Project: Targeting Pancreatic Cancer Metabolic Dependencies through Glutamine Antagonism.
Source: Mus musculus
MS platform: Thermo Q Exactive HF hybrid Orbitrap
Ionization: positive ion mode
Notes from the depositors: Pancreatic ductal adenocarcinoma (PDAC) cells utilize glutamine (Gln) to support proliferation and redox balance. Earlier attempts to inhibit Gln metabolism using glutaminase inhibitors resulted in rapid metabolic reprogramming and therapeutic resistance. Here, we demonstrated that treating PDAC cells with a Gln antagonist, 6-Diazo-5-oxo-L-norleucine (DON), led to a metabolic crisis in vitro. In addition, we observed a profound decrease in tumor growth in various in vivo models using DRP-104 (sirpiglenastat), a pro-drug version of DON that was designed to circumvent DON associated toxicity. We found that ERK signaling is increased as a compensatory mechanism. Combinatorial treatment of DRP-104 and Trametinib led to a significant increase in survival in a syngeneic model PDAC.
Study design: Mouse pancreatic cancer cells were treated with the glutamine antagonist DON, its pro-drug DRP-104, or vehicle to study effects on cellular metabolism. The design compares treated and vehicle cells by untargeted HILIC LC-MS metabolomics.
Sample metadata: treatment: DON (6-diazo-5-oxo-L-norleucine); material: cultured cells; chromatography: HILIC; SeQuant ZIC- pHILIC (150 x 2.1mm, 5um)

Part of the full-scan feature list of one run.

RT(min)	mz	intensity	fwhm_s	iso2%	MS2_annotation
11.05	78.0616	5.1e5	9	-
11.05	664.1137	3.8e5	17	-
11.08	348.0695	2.1e7	14	1
11.08	132.0489	1.9e6	6	-
11.08	122.0112	4.8e5	11	-
11.08	332.5605	4.2e5	19	-
11.11	136.0617	1.1e6	16	-
11.11	78.0677	4.9e5	14	-
11.11	89.0684	3.5e5	22	-
11.11	78.0841	3.2e5	14	-
11.13	129.0659	1.1e7	12	-
11.13	83.0609	1.2e6	14	-
11.13	123.0554	3.3e5	27	-
11.13	426.0458	3.1e5	14	-
11.17	90.0554	2.3e7	16	-
11.17	370.0507	5.4e5	18	-
11.19	94.0625	3.0e6	12	-
11.19	132.1045	4.6e5	6	-
11.32	171.1126	1.4e6	212	-
11.32	203.0524	1.1e6	10	-
11.34	234.0767	4.1e6	15	2
11.34	273.0508	8.5e5	11	-
11.34	250.0507	4.4e5	15	-
11.34	335.0937	3.0e5	13	-
11.36	251.0692	1.6e7	12	3	gamma-Glutamylcysteine, C8H14N2O5S [M+H]+
11.38	146.0923	3.8e5	12	-
11.38	164.0846	3.4e5	8	-
11.43	169.0583	3.6e5	12	-
11.46	110.0273	1.4e6	12	-
11.46	149.0232	7.1e5	15	-
11.48	330.0723	5.4e6	20	-
11.50	346.0459	4.1e5	19	9
11.52	171.0763	9.0e5	12	-
11.55	130.0499	4.9e7	15	-
11.55	147.0763	4.9e7	15	-
11.55	308.0906	4.7e7	15	3
11.55	101.0713	8.7e5	12	-
11.55	519.1772	7.0e5	16	8
11.55	85.0483	4.5e5	13	-
11.55	331.0754	3.5e5	17	-
11.55	233.0588	3.3e5	15	-
11.55	309.0893	3.2e5	15	-
11.57	179.0484	9.7e5	15	4
11.68	126.0220	7.7e6	13	3
11.68	213.0981	4.1e6	20	-
11.70	90.0555	7.6e6	12	-
11.76	133.0608	1.3e6	11	-
11.79	87.0446	4.4e5	9	-
11.79	86.0606	4.0e5	14	-
11.81	104.0709	1.8e6	12	-
11.81	250.0505	2.9e5	21	-
11.83	148.0933	3.0e5	14	-
11.86	148.0603	1.0e8	11	1
11.86	84.0450	1.9e7	11	-
11.86	154.0741	7.3e6	11	-
11.86	102.0553	6.5e6	11	-
11.86	136.0636	2.2e6	10	-
11.86	89.0554	1.6e6	11	-
11.86	149.0576	4.6e5	11	-
11.98	206.0550	3.6e6	23	-
11.98	345.1047	6.3e5	13	-
11.98	121.9919	3.1e5	14	-
12.00	121.9907	3.9e5	14	-
12.00	222.0288	3.4e5	20	-
12.00	184.1643	3.0e5	10	-
12.02	395.1600	3.3e6	17	4
12.02	185.0705	8.0e5	28	-
12.02	389.1201	4.7e5	10	-
12.04	367.1386	1.7e7	14	1	C10H29N2O8P2+
12.04	427.1047	1.4e6	13	-
12.04	184.1187	1.1e6	17	-
12.04	329.1477	7.8e5	11	-
12.04	104.1072	4.7e5	24	-
12.04	301.1261	4.2e5	8	-
12.04	183.4827	4.0e5	13	-
12.04	121.9895	3.5e5	7	-
12.04	184.6662	3.4e5	10	-
12.07	118.0612	2.6e7	14	-
12.07	76.0399	4.1e6	13	1
12.09	184.0731	3.5e8	29	1	C5H15NO4P+
12.09	124.9999	2.5e6	25	-
12.09	86.0970	1.7e6	29	-
12.14	134.0447	3.4e6	12	-
12.14	216.0629	1.6e6	13	-
12.14	184.1173	9.5e5	7	-
12.14	139.0551	8.5e5	12	-
12.14	183.9831	3.7e5	20	-
12.14	121.9910	3.6e5	6	-
12.16	262.0502	1.1e7	41	2
12.16	560.0773	1.5e6	14	3	C15H24N5O14P2+
12.16	88.0398	1.2e6	14	-
12.19	92.0468	3.1e5	12	-
12.21	106.0502	5.1e6	13	-
12.21	184.1194	8.9e5	12	-
12.23	110.0572	1.4e6	13	-
12.23	184.0285	8.5e5	11	-
12.34	399.1436	4.0e6	14	3
12.36	184.0268	4.9e5	9	-
12.45	205.0818	1.2e6	11	-
12.49	325.0424	1.4e6	14	-
